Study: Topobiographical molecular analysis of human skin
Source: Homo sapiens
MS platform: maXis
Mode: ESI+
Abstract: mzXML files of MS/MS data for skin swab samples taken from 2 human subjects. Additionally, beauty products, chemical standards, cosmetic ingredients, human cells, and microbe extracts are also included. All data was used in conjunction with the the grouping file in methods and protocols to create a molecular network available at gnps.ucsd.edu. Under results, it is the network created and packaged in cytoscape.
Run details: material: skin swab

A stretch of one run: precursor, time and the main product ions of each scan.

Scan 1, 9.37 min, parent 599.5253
94.071 78
107.043 103
127.145 90
135.121 90
155.076 86
163.148 156
174.129 95
175.136 103
177.115 82
183.201 111
193.197 82
195.094 82
210.993 90
215.175 99
265.160 82
271.193 103
272.271 99
277.186 82
283.228 95
283.279 119
295.190 144
301.833 103
309.278 90
317.177 82
337.107 103
341.293 90
365.137 292
378.890 86
393.361 86
411.361 999
412.366 579
413.368 95
437.345 90
553.429 82
594.902 111
596.464 82

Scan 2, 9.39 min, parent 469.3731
95.086 605
193.031 552
200.978 526
217.081 552
225.074 684
247.134 736
273.184 500
300.044 526
329.171 500
331.176 631
337.107 657
354.849 526
365.150 578
379.309 500
409.187 999
421.358 447
422.368 578
452.357 500
467.429 368

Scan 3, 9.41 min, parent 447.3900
105.033 22
121.026 88
121.052 33
122.033 28
141.161 83
149.023 999
150.028 208
163.072 24
164.084 29
167.034 342
168.033 28
169.041 35
191.944 27
195.125 29
225.880 23
226.948 29
242.920 23
243.945 43
307.192 116
365.134 99
366.151 41
410.354 23
444.312 24
445.339 22

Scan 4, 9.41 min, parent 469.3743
158.153 377
169.196 328
187.124 311
216.920 328
233.913 377
235.903 360
255.238 328
261.103 344
283.172 393
285.818 328
286.110 393
329.178 999
337.107 229
362.724 328
421.362 606
450.811 311
466.462 311
467.376 409

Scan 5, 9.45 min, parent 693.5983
117.091 999
173.151 710
193.180 500
226.951 423
231.196 672
233.172 519
243.944 423
255.229 442
283.267 461
291.224 461
309.272 672
311.288 519
323.297 480
345.275 423
365.136 691
381.110 826
382.118 423
398.214 423
427.313 442
445.827 423
545.418 423
606.823 615
685.022 768
685.517 845
686.016 538
687.438 480
687.488 442
690.468 423
690.637 461
691.485 768
691.750 538

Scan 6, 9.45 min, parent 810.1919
115.111 279
117.090 394
173.154 632
174.156 279
175.135 496
176.135 251
226.957 184
231.193 367
233.172 217
283.265 836
284.269 238
347.285 184
365.136 204
366.136 204
369.265 272
371.238 238
407.311 163
429.288 326
430.281 170
478.671 163
487.321 231
553.864 163
745.480 163
801.610 251
804.575 163
804.817 177
807.099 197
807.253 170
807.605 360
808.688 999

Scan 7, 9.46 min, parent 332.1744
105.034 197
106.035 32
107.969 33
129.985 33
149.060 999
150.064 148
151.064 40
218.043 32
245.113 38
292.257 33
298.173 33

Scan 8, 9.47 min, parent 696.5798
116.112 44
117.091 79
118.093 42
173.156 74
215.190 60
233.178 83
234.172 42
241.188 42
269.723 46
299.238 47
309.278 63
338.116 53
356.781 47
365.134 62
381.113 144
448.930 47
569.934 44
679.470 63
685.015 60
685.521 88
687.494 49
687.983 70
693.528 999
693.663 53
694.034 819
694.536 345
695.037 195

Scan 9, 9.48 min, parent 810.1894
115.113 266
117.094 374
173.152 558
175.136 225
211.866 258
214.156 999
227.212 208
231.193 483
233.172 383
241.197 283
243.179 216
244.174 225
250.200 316
269.717 791
272.201 366
283.259 949
289.241 466
301.224 374
327.761 366
330.236 349
336.776 225
348.761 241
359.265 208
365.140 316
385.803 208
405.323 275
559.385 208
559.930 200
568.838 233
801.596 291
806.547 324
806.609 258
807.680 250
808.685 341

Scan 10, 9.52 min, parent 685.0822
115.110 176
117.091 129
129.992 129
173.154 999
174.160 129
189.109 145
231.198 181
233.177 424
249.198 135
261.257 135
269.723 233
272.212 129
289.233 171
298.746 264
301.212 155
327.763 197
337.111 326
339.117 248
365.142 238
366.139 238
367.138 440
368.134 274
371.244 259
385.815 135
397.298 135
437.338 135
481.887 145
601.434 150
660.465 135
677.439 160
681.517 140
682.561 202
682.641 233
683.159 259
683.486 212
683.535 228

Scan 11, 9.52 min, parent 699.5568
115.073 29
115.113 33
163.074 27
173.153 59
174.158 23
185.130 31
231.198 48
233.176 30
272.193 40
309.283 61
343.159 30
371.271 28
427.308 24
503.353 22
687.495 23
687.999 42
688.505 44
688.988 40
694.859 25
695.910 25
696.006 743
696.349 27
696.509 999
697.009 590
697.270 25
697.510 237
698.015 85

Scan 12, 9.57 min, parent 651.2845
118.087 24
125.057 25
147.112 29
165.096 25
167.100 26
201.088 25
201.165 24
207.138 30
214.156 31
217.160 24
227.200 24
245.792 33
255.236 25
267.240 29
268.235 24
277.178 30
277.927 26
279.195 30
295.194 24
305.208 24
316.183 24
321.273 24
322.225 31
323.286 24
328.234 26
337.106 999
338.107 312
339.109 46
340.126 33
365.137 103
480.313 31
573.476 25
613.551 25
644.000 35
646.474 28
648.412 26

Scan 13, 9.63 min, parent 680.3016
337.106 542
338.110 77
339.114 24
365.137 999
366.140 277
367.139 51
678.514 20

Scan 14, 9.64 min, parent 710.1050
309.279 122
310.282 35
365.136 999
366.139 311
367.141 69
707.573 24

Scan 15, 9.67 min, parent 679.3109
337.105 528
338.107 115
365.135 999
366.139 261
367.144 36

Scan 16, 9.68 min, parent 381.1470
129.983 452
141.114 476
188.116 476
226.950 999
243.939 832
247.082 357
337.110 571
340.834 666
361.131 500
378.287 452
379.154 404
379.330 452

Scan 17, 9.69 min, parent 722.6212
115.118 157
117.090 253
145.122 144
173.155 367
175.140 247
176.129 144
231.194 241
233.172 451
283.263 999
291.220 241
298.743 150
309.281 144
327.780 144
337.109 199
357.283 168
365.139 168
366.142 138
381.108 331
438.980 187
502.385 157
544.642 150
714.551 138
715.757 150
719.542 193
719.882 205
720.503 229
720.547 289
720.629 734
720.766 138
721.046 138

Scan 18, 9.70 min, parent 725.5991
101.095 60
115.112 247
117.090 119
132.990 63
173.153 157
184.136 63
214.173 73
231.191 90
234.199 77
289.235 80
337.106 87
338.106 73
356.796 60
367.282 60
371.241 133
381.112 235
383.107 60
429.279 94
596.901 73
706.560 80
714.057 99
714.546 131
715.050 77
721.299 65
721.917 65
722.551 999
722.846 75
723.050 898
723.555 557
724.060 131

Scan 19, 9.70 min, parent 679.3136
283.265 21
337.106 521
338.108 114
339.116 32
365.136 999
366.139 296
367.140 37
676.598 34

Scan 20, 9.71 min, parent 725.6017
115.110 55
117.091 53
173.153 182
175.135 89
231.192 46
232.198 51
289.233 46
337.100 104
365.140 65
381.110 187
385.264 50
463.375 61
714.041 55
714.527 53
715.031 48
716.512 86
721.552 91
722.326 76
722.552 999
722.633 128
723.056 737
723.553 451
724.054 335

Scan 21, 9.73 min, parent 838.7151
115.079 226
115.113 576
117.091 371
173.152 371
174.156 257
175.125 412
183.175 237
200.950 226
231.197 432
233.175 711
260.933 237
265.131 237
309.279 999
310.270 226
313.298 237
339.217 216
357.781 257
365.144 278
411.124 216
447.339 237
465.350 216
614.807 268
712.581 226
752.521 257
757.542 226
772.438 237
795.534 226
834.687 443
835.023 299
835.146 247
835.690 309
836.060 278
836.277 288
836.715 391
837.014 226

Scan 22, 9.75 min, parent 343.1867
105.013 33
105.033 432
106.038 65
107.043 38
107.967 32
125.131 33
128.077 33
133.085 38
151.115 37
163.075 999
164.077 211
165.081 37
165.125 32
207.147 33
271.135 33
289.196 38
302.141 35
309.206 23
341.259 37
341.391 27

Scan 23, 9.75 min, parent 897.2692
99.078 370
101.059 407
115.075 481
115.111 999
117.095 370
159.131 407
173.153 500
174.157 425
175.136 722
180.112 370
185.131 500
227.200 648
231.195 944
232.198 370
233.173 388
251.182 388
289.235 407
291.212 481
305.228 425
322.268 425
348.278 351
387.274 370
463.363 388
482.389 462
542.770 407
624.930 370
693.006 444
728.533 388
737.501 351
885.177 500
893.650 592
894.643 481
894.732 444

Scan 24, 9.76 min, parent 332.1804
105.034 220
106.040 22
121.059 25
137.056 25
149.060 999
150.063 172
151.093 28
243.162 27
284.187 23
315.123 26

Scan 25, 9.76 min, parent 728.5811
115.111 95
117.093 36
139.076 27
173.153 33
214.160 37
231.191 37
243.179 56
272.203 27
289.257 29
290.241 41
330.237 29
337.112 34
359.270 31
383.114 26
387.267 30
407.364 27
446.818 30
487.327 36
503.369 33
559.377 27
620.208 26
679.472 33
724.558 29
725.028 498
725.531 999
726.033 587
726.534 282
726.841 31
727.042 100

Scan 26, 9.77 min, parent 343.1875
105.034 484
106.036 69
127.111 53
153.057 58
163.075 999
164.080 141
165.081 55
192.945 53
216.972 61
229.167 55
247.177 75
289.219 61
293.171 86
293.222 58
307.263 58
309.200 55
311.224 55
341.186 61

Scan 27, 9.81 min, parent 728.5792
117.094 40
173.150 85
175.135 42
214.155 57
231.194 58
309.278 51
311.224 35
371.235 34
427.295 37
647.501 33
710.402 37
716.502 65
717.015 52
717.520 40
724.557 34
725.028 966
725.412 40
725.534 999
726.033 967
726.535 266
726.800 60
727.039 120

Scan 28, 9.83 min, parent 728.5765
115.110 90
117.090 24
173.152 69
214.154 24
233.180 27
272.199 44
272.698 35
301.212 25
328.252 26
378.914 24
432.850 26
531.884 29
639.703 28
661.472 25
716.516 38
717.011 42
719.491 31
724.796 30
725.032 602
725.531 999
725.904 51
726.031 541
726.535 115
727.004 35
727.045 51

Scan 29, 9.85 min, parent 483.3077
98.073 129
112.087 195
120.078 74
141.114 999
142.114 55
142.132 74
145.964 78
191.067 86
243.939 133
259.941 74
260.095 74
277.913 90
322.928 78
349.833 74
411.837 98
435.367 74
436.364 98
437.345 74

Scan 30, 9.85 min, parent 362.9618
105.034 248
106.036 124
107.041 76
158.963 133
162.830 58
163.075 999
164.078 833
165.080 127
189.068 76
226.953 203
227.955 67
231.173 58
243.104 112
299.723 76

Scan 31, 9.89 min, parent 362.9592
90.975 87
105.033 397
106.043 98
158.967 61
163.076 999
164.077 469
165.083 148
226.945 72
231.182 102
243.100 53
269.115 79
317.206 72
340.860 79
